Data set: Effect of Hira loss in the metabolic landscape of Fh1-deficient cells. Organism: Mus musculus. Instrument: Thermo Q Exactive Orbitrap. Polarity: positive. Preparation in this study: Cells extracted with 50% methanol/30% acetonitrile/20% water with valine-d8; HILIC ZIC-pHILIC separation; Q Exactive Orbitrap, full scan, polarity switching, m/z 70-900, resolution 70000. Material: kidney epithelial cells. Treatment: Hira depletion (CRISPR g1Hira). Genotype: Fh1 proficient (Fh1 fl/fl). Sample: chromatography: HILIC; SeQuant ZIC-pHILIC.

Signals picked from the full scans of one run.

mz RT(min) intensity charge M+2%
689.775 16.73 2.9e5 - -
354.895 16.75 2.6e6 - -
811.802 16.75 2.4e6 1 -
720.774 16.75 2.3e6 - -
398.885 16.75 2.3e6 - -
853.793 16.75 2.2e6 1 -
782.775 16.75 2.1e6 1 -
804.757 16.75 2.0e6 - -
780.802 16.75 1.6e6 - -
844.775 16.75 1.5e6 - -
696.820 16.75 1.4e6 - -
826.739 16.75 1.4e6 - -
742.757 16.75 1.4e6 - -
698.765 16.75 1.2e6 - -
707.811 16.75 1.0e6 - -
464.856 16.75 1.0e6 - -
601.847 16.75 1.0e6 - -
749.802 16.75 9.6e5 - -
718.801 16.75 9.5e5 - -
104.008 16.75 9.3e5 - -
348.990 16.75 9.1e5 - -
793.767 16.75 8.4e5 - -
342.886 16.75 8.3e5 - -
634.819 16.75 7.6e5 - -
603.819 16.75 7.3e5 - -
771.782 16.75 7.2e5 - -
802.784 16.75 6.9e5 - -
561.829 16.75 6.8e5 - -
583.811 16.75 6.7e5 - -
605.792 16.75 5.7e5 - -
728.321 16.75 5.7e5 2 -
886.764 16.75 5.4e5 - -
539.847 16.75 5.3e5 - -
594.803 16.75 4.9e5 - -
292.921 16.75 4.8e5 - -
781.303 16.75 4.8e5 - -
823.294 16.75 4.7e5 2 -
848.720 16.75 4.6e5 - -
815.748 16.75 4.6e5 - -
866.728 16.75 4.4e5 - -
625.787 16.75 4.3e5 - -
762.765 16.75 4.0e5 - -
79.647 16.75 3.8e5 - -
528.856 16.75 3.6e5 - -
870.704 16.75 3.6e5 - -
740.815 16.75 3.4e5 - -
888.739 16.75 3.3e5 - -
88.978 16.75 3.2e5 - -
700.797 16.75 3.0e5 - -
760.793 16.77 2.2e6 1 -
769.811 16.77 2.1e6 - -
612.838 16.77 1.1e6 - -
833.784 16.77 1.1e6 - -
875.775 16.77 7.2e5 - -
656.801 16.77 5.0e5 - -
740.784 16.77 4.9e5 - -
835.756 16.77 4.3e5 - -
317.916 16.77 3.9e5 - -
897.757 16.77 3.3e5 - -
846.748 16.77 3.0e5 - -
842.802 16.78 2.7e6 1 -
862.812 16.78 2.1e6 1 -
643.838 16.78 1.6e6 - -
209.973 16.78 1.5e6 - -
864.784 16.78 1.4e6 1 -
831.811 16.78 1.1e6 - -
147.998 16.78 1.1e6 - -
747.829 16.78 1.0e6 - -
590.856 16.78 9.9e5 - -
665.819 16.78 9.9e5 - -
705.838 16.78 9.3e5 - -
663.848 16.78 8.4e5 - -
770.312 16.78 7.0e5 - -
541.820 16.78 6.7e5 - -
873.803 16.78 6.6e5 - -
717.330 16.78 5.7e5 - -
843.303 16.78 5.6e5 2 -
519.837 16.78 5.3e5 - -
70.315 16.78 4.9e5 - -
625.801 16.78 4.4e5 - -
686.331 16.78 4.4e5 - -
675.339 16.78 3.9e5 - -
865.285 16.78 3.6e5 2 -
644.340 16.78 3.5e5 - -
837.727 16.78 3.5e5 - -
761.293 16.78 2.7e5 2 -
790.322 16.78 2.6e5 - -
685.829 16.80 2.0e6 - -
236.922 16.80 1.5e6 - -
169.980 16.80 1.4e6 - -
341.885 16.80 1.3e6 - -
895.784 16.80 1.3e6 - -
185.115 16.80 1.2e6 - -
623.828 16.80 8.3e5 - -
655.832 16.80 8.0e5 1 -
559.856 16.80 6.5e5 - -
812.303 16.80 6.4e5 - -
813.775 16.80 6.2e5 - -
572.851 16.80 5.4e5 - -
448.850 16.80 5.3e5 - -
759.321 16.80 4.7e5 - -
615.814 16.80 4.4e5 - -
128.943 16.80 4.4e5 - -
824.766 16.80 4.2e5 - -
128.965 16.80 4.0e5 - -
550.837 16.80 4.0e5 - -
699.796 16.80 3.6e5 - -
74.228 16.80 3.1e5 - -
877.748 16.80 2.9e5 - -
739.310 16.80 2.9e5 - -
104.008 16.82 1.0e6 - -
234.908 16.82 7.7e5 - -
739.814 16.82 7.0e5 - -
274.894 16.82 6.9e5 - -
866.760 16.82 6.1e5 - -
426.869 16.82 5.3e5 - -
248.931 16.82 4.8e5 - -
274.897 16.82 4.4e5 - -
531.832 16.82 3.8e5 1 -
896.286 16.82 3.6e5 - -
302.905 16.82 3.2e5 - -
777.797 16.84 7.7e5 - -
819.789 16.84 7.0e5 - -
788.789 16.84 5.4e5 - -
751.775 16.84 4.1e5 - -
254.932 16.84 3.6e5 - -
84.911 16.84 2.6e5 - -
674.748 16.86 9.4e5 - -
735.807 16.86 8.0e5 - -
704.807 16.86 6.4e5 - -
850.789 16.86 6.3e5 - -
861.780 16.86 6.2e5 - -
724.816 16.86 6.2e5 - -
830.780 16.86 6.1e5 - -
808.798 16.86 6.1e5 - -
780.712 16.86 4.9e5 - -
892.781 16.86 4.4e5 - -
651.824 16.86 4.2e5 - -
715.798 16.86 3.7e5 - -
746.796 16.86 3.3e5 - -
620.823 16.86 2.9e5 - -
128.971 16.86 2.7e5 - -
758.728 16.86 2.5e5 - -
568.784 16.88 2.5e6 1 -
732.803 16.88 2.4e6 1 12
670.803 16.88 2.3e6 1 -
586.820 16.88 2.1e6 1 -
816.785 16.88 1.9e6 1 -
524.820 16.88 1.9e6 - -
626.839 16.88 1.9e6 - -
608.802 16.88 1.8e6 - -
692.784 16.88 1.4e6 1 -
546.802 16.88 1.3e6 - -
754.784 16.88 1.2e6 - -
630.784 16.88 1.1e6 - -
794.803 16.88 9.7e5 - -
652.766 16.88 9.5e5 - -
608.776 16.88 9.1e5 - -
838.767 16.88 8.5e5 - -
714.767 16.88 8.2e5 - -
766.806 16.88 6.8e5 - -
785.784 16.88 6.4e5 - -
736.747 16.88 6.1e5 - -
774.794 16.88 5.6e5 - -
810.774 16.88 5.2e5 - -
798.749 16.88 4.9e5 - -
693.814 16.88 4.8e5 - -
820.732 16.88 4.7e5 - -
701.801 16.88 4.0e5 - -
776.766 16.88 3.9e5 - -
842.712 16.88 3.4e5 - -
690.810 16.88 3.4e5 - -
827.776 16.88 3.3e5 - -
860.749 16.88 3.1e5 - -
502.812 16.90 2.4e6 - -
330.876 16.90 1.5e6 - -
710.821 16.90 1.3e6 - -
436.841 16.90 9.6e5 - -
709.785 16.90 4.4e5 - -
185.923 16.90 3.5e5 - -
858.776 16.90 3.4e5 - -
228.007 16.92 1.8e6 - -
748.776 16.92 1.3e6 - -
458.874 16.92 1.1e6 - -
374.892 16.92 1.0e6 - -
540.794 16.92 1.0e6 - -
374.866 16.92 8.9e5 - -
144.921 16.92 8.2e5 - -
832.759 16.92 7.5e5 - -
646.758 16.92 6.4e5 - -
770.758 16.92 5.3e5 - -
730.741 16.92 4.4e5 - -
452.815 16.92 4.0e5 - -
182.949 16.92 4.0e5 - -
752.722 16.92 3.8e5 - -
230.908 16.92 3.0e5 - -
792.739 16.92 2.5e5 - -
442.837 16.92 2.5e5 - -
504.837 16.92 2.3e5 - -
496.830 16.94 2.2e6 1 -
478.794 16.94 2.1e6 - -
186.918 16.94 1.9e6 - -
434.830 16.94 1.8e6 - -
456.812 16.94 1.4e6 - -
664.795 16.94 1.4e6 - -
686.777 16.94 1.1e6 - -
602.795 16.94 1.0e6 - -
584.758 16.94 1.0e6 - -
518.786 16.94 9.3e5 - -
624.776 16.94 7.4e5 - -
562.776 16.94 6.2e5 - -
708.758 16.94 5.2e5 - -
640.750 16.94 4.5e5 - -
668.740 16.94 4.1e5 - -
854.740 16.94 4.1e5 - -
624.749 16.94 3.8e5 - -
690.721 16.94 3.7e5 - -
270.900 16.94 3.7e5 - -
786.732 16.94 3.3e5 - -
398.872 16.94 3.2e5 - -
662.732 16.94 3.2e5 - -
666.793 16.94 2.8e5 - -
759.768 16.94 2.8e5 - -
520.811 16.94 2.6e5 - -
750.777 16.94 2.4e5 - -
640.724 16.94 2.4e5 - -
836.704 16.94 2.3e5 - -
558.831 16.96 2.2e6 1 18
580.813 16.96 2.2e6 - -
518.812 16.96 1.5e6 - -
494.768 16.96 9.8e5 - -
596.786 16.96 9.4e5 - -
574.804 16.96 9.1e5 - -
642.812 16.96 7.2e5 - -
726.794 16.96 6.9e5 - -
680.769 16.96 6.8e5 - -
764.750 16.96 6.3e5 - -
240.886 16.96 6.0e5 - -
702.750 16.96 5.6e5 - -
534.786 16.96 5.5e5 - -
600.731 16.96 5.3e5 - -
618.768 16.96 4.7e5 - -
848.731 16.96 4.6e5 - -
724.732 16.96 3.9e5 - -
414.820 16.96 3.9e5 - -
346.850 16.96 3.5e5 - -
578.750 16.96 3.5e5 - -
582.812 16.96 3.2e5 - -
436.828 16.96 2.7e5 - -
185.954 16.96 2.6e5 - -
684.713 16.96 2.6e5 - -
503.842 16.96 2.5e5 - -
746.714 16.96 2.5e5 - -
458.810 16.96 2.4e5 - -
430.794 16.96 2.3e5 - -
706.695 16.96 2.3e5 - -
412.848 16.98 2.5e6 - -
322.832 16.98 2.0e6 - -
244.883 16.98 1.2e6 - -
388.803 16.98 1.1e6 - -
428.796 16.98 9.0e5 - -
450.804 16.98 8.6e5 - -
474.849 16.98 7.8e5 - -
330.864 16.98 5.6e5 - -
79.990 16.98 5.0e5 - -
414.845 16.98 4.6e5 - -
534.761 16.98 4.1e5 - -
556.768 16.98 4.0e5 - -
490.822 16.98 3.2e5 - -
226.910 16.98 2.9e5 - -
590.778 16.98 2.8e5 - -
284.876 16.99 1.4e6 - -
202.892 16.99 1.3e6 - -
344.840 16.99 9.8e5 - -
122.945 16.99 9.6e5 - -
428.822 16.99 8.9e5 - -
512.804 16.99 7.9e5 - -
472.786 16.99 5.5e5 - -
390.866 16.99 4.4e5 - -
324.830 16.99 3.9e5 - -
658.787 16.99 3.5e5 - -
510.741 16.99 3.3e5 - -
498.829 16.99 2.9e5 - -
138.919 16.99 2.8e5 - -
576.803 16.99 2.7e5 - -
696.741 16.99 2.5e5 - -
634.742 16.99 2.5e5 - -
286.874 16.99 2.4e5 - -
430.820 16.99 2.4e5 - -
246.882 16.99 2.3e5 - -
216.868 17.01 1.5e6 - -
366.822 17.01 1.4e6 - -
80.954 17.01 1.0e6 - -
284.837 17.01 7.6e5 - -
96.928 17.01 6.9e5 - -
260.857 17.01 5.6e5 - -
306.883 17.01 4.3e5 - -
298.813 17.01 4.0e5 - -
218.866 17.01 3.4e5 - -
612.760 17.01 3.1e5 - -
368.820 17.01 3.0e5 - -
382.795 17.01 2.8e5 - -
338.806 17.01 2.8e5 - -
444.796 17.01 2.5e5 - -
390.801 17.01 2.4e5 - -
360.813 17.01 2.2e5 - -
101.071 17.03 2.0e6 - -
178.873 17.03 7.5e5 - -
242.878 17.03 2.6e5 - -
180.904 17.05 4.7e5 - -
160.894 17.05 2.3e5 - -
158.922 17.07 2.7e5 - -
243.980 17.09 1.5e6 - -
198.923 17.09 6.9e5 - -
325.177 17.09 6.4e5 1 -
366.961 17.09 6.3e5 - -
364.963 17.09 5.6e5 - -
142.948 17.09 5.0e5 - -
272.033 17.09 3.4e5 - -
368.958 17.09 2.2e5 - -
124.087 17.11 1.8e6 - -
90.091 17.11 1.1e6 - -
245.978 17.11 2.4e5 - -
421.173 17.13 1.1e6 - -
288.006 17.13 3.6e5 - -
212.080 17.13 2.5e5 - -
252.048 17.17 2.5e6 - -
232.040 17.17 5.9e5 - -
422.175 17.19 2.2e5 - -
251.054 17.23 2.0e6 - -
72.081 17.23 3.1e5 - -
102.128 17.25 1.1e6 - -
88.076 17.29 1.6e6 - -
618.073 17.33 2.6e5 - -
83.060 17.35 2.1e6 - -
89.107 17.35 2.7e5 - -
166.097 17.39 2.3e6 1 -
143.081 17.39 1.9e6 - -
146.980 17.39 1.6e6 - -
300.645 17.39 1.3e6 - -
291.640 17.39 1.3e6 - -
189.113 17.39 1.2e6 - -
257.149 17.39 1.1e6 - -
175.119 17.39 1.0e6 - -
187.108 17.39 9.2e5 - -
98.983 17.39 8.3e5 - -
193.143 17.39 7.7e5 - -
157.170 17.39 6.5e5 - -
147.076 17.39 4.6e5 - -
139.018 17.39 4.1e5 - -
178.122 17.39 3.9e5 - -
247.166 17.39 3.9e5 - -
165.113 17.39 3.4e5 - -
190.050 17.39 3.1e5 - -
223.096 17.39 2.8e5 - -
193.133 17.39 2.8e5 - -
139.087 17.39 2.7e5 - -
126.103 17.39 2.5e5 - -
226.904 17.39 2.5e5 - -
453.151 17.39 2.5e5 - -
254.994 17.39 2.4e5 - -
215.023 17.39 2.3e5 - -
207.124 17.41 3.3e5 - -
139.050 17.46 2.6e5 - -
156.138 17.48 3.2e5 - -
706.081 17.48 2.4e5 - -
124.087 17.50 1.7e6 - -
461.138 17.50 1.1e6 1 -
467.146 17.50 2.4e5 - -
114.091 17.52 1.0e6 - -
141.113 17.52 2.4e5 - -
88.076 17.54 1.7e6 - -
180.159 17.54 2.7e5 - -
139.050 17.56 2.5e5 - -
90.091 17.58 1.4e6 - -
308.091 17.62 4.0e5 - -
617.947 17.66 3.0e5 - -
397.183 17.66 2.4e5 - -
79.021 17.70 2.6e6 - -
406.202 17.70 2.7e5 - -
275.103 17.72 8.8e5 - -
216.066 17.72 6.0e5 - -
141.066 17.74 3.2e5 - -
125.107 17.74 2.8e5 - -
212.075 17.74 2.6e5 - -
139.050 17.74 2.6e5 - -
136.062 17.76 4.3e5 - -
130.050 17.76 2.7e5 - -
88.076 17.80 1.7e6 - -
339.620 17.80 9.4e5 - -
360.047 17.80 2.9e5 - -
124.087 17.82 1.8e6 - -
709.932 17.82 3.5e5 - -
157.097 17.82 3.0e5 - -
102.074 17.82 2.4e5 - -
212.078 17.84 5.1e5 - -
169.097 17.84 2.9e5 - -
618.072 17.86 2.4e5 - -
74.097 17.88 1.2e6 - -
124.087 17.90 1.6e6 - -
